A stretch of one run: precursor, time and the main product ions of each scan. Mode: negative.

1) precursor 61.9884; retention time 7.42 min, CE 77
Mass: 45.994,61.988
I: 8,100

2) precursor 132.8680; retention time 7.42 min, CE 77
Mass: 46.242,51.638,67.777,97.932,132.868
I: 1,1,1,1,100

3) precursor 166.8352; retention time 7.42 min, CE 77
Mass: 43.199,48.425,66.631,71.718,76.649,115.372,117.794,148.974,158.747,166.836
I: 3,3,4,3,3,3,3,7,3,100

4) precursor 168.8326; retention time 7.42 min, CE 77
Mass: 47.986,83.099,87.098,118.007,126.904,159.028,168.836
I: 1,1,1,1,1,1,100

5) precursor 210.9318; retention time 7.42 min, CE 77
Mass: 53.045,59.014,61.988
I: 5,6,100

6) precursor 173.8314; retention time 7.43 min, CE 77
Mass: 41.472,43.160,69.458,77.112,104.290,155.947,173.831
I: 10,11,11,12,11,24,100

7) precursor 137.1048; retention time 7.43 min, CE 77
Mass: 99.926,101.036,134.108,137.105
I: 19,5,5,100

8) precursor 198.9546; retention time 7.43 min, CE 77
Mass: 99.012,163.840,180.944,198.955
I: 11,22,28,100

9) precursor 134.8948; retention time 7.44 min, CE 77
Mass: 45.064,48.036,52.078,99.926,134.895
I: 1,1,1,10,100

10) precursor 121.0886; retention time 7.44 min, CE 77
Mass: 49.989,103.061,121.089
I: 2,3,100

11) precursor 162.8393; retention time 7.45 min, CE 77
Mass: 43.174,44.411,95.057,107.652,144.379
I: 100,96,100,89,99

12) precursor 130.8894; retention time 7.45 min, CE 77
Mass: 130.889
I: 100

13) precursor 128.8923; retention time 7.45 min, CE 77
Mass: 128.859,128.892,128.932
I: 1,100,1

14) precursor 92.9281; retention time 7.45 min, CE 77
Mass: 40.056,50.816,65.520,70.609,83.596,92.928
I: 4,4,4,4,4,100

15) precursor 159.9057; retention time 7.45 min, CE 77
Mass: 61.988,159.906
I: 100,42

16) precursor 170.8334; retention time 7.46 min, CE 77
Mass: 105.869,127.077,142.055,170.834
I: 1,3,1,100

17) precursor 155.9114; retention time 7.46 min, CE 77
Mass: 61.988,155.911
I: 100,37

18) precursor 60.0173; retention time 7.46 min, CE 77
Mass: 60.017
I: 100

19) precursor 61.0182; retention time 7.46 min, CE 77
Mass: 61.018
I: 100

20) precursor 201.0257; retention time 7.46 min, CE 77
Mass: 59.014,157.036
I: 100,6

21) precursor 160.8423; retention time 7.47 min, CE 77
Mass: 61.988,116.929,137.183,160.842
I: 1,1,1,100

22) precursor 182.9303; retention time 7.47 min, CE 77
Mass: 61.988,182.930
I: 100,14

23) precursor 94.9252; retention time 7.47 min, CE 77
Mass: 46.098,55.784,64.776,68.604,76.970,91.840,94.925
I: 4,4,4,4,10,4,100

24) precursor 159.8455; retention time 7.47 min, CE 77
Mass: 61.988,141.936,159.845
I: 100,5,75

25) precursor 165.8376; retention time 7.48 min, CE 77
Mass: 53.973,79.957,165.838
I: 1,3,100

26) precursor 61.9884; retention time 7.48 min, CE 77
Mass: 45.994,61.988
I: 7,100

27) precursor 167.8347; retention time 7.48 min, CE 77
Mass: 50.965,61.827,70.860,111.376,132.869,167.835
I: 4,3,3,3,19,100

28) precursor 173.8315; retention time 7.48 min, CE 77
Mass: 43.280,46.045,107.753,155.948,173.832
I: 12,13,13,41,100

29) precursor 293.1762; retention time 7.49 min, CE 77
Mass: 71.014,192.116,220.147,221.155,236.105,274.881
I: 5,8,48,100,55,9

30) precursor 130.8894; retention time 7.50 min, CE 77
Mass: 130.855,130.864,130.889,130.910
I: 1,1,100,1

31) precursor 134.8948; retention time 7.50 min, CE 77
Mass: 99.926,130.070,134.895
I: 15,1,100

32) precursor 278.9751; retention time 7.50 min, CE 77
Mass: 95.020,134.859,247.291,260.921
I: 57,61,53,100

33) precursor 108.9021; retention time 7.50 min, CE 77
Mass: 40.713,45.669,45.952,108.902
I: 20,20,20,100

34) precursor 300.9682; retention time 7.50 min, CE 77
Mass: 62.556,71.770,111.382,233.689,282.958
I: 16,14,14,12,100

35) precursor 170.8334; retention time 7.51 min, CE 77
Mass: 127.077,165.858,170.834
I: 2,1,100

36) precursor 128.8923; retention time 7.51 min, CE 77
Mass: 45.017,128.892
I: 1,100

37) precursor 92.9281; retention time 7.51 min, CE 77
Mass: 41.772,43.681,47.777,74.929,85.270,92.928
I: 3,3,3,3,3,100

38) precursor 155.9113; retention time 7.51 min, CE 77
Mass: 61.988,155.911
I: 100,37

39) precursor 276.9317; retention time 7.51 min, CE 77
Mass: 154.947,214.914,240.912,241.002,258.920,276.933
I: 10,19,17,14,100,48

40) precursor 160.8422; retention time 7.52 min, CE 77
Mass: 46.957,80.030,160.842
I: 1,1,100

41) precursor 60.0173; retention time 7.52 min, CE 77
Mass: 60.017
I: 100

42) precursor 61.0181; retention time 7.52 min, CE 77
Mass: 61.018
I: 100

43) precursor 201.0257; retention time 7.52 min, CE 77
Mass: 59.014,157.036,201.025
I: 100,6,7

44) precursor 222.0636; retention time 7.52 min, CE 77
Mass: 70.701,72.407,96.569,110.705,119.090
I: 94,83,97,100,91

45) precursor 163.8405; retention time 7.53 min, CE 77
Mass: 40.345,42.827,47.838,59.842,76.710,103.422,145.108,163.841
I: 1,1,1,1,1,1,1,100

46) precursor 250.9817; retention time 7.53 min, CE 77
Mass: 57.813,63.702,69.686,69.693,126.782,127.741,140.896,178.985,196.992,214.422
I: 100,83,79,80,80,87,73,94,93,77

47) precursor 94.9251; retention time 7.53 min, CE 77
Mass: 76.970,94.925
I: 7,100

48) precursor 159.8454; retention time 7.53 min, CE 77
Mass: 40.967,61.988,78.036,159.846
I: 5,60,6,100

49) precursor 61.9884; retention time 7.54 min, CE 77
Mass: 45.994,61.988
I: 6,100

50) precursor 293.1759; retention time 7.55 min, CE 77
Mass: 192.115,220.147,221.155,221.183,236.106,274.882
I: 7,59,100,4,62,9

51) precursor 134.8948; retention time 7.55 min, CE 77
Mass: 99.926,134.895
I: 15,100

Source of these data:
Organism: Escherichia coli
Mass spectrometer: Thermo Orbitrap Exploris 240
Preparation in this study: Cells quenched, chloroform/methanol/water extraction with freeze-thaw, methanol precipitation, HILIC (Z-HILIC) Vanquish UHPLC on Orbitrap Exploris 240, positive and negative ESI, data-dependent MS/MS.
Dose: 4x MIC
Strain: clinical isolate
Material: bacterial cell pellet
Time: 0 h
Study: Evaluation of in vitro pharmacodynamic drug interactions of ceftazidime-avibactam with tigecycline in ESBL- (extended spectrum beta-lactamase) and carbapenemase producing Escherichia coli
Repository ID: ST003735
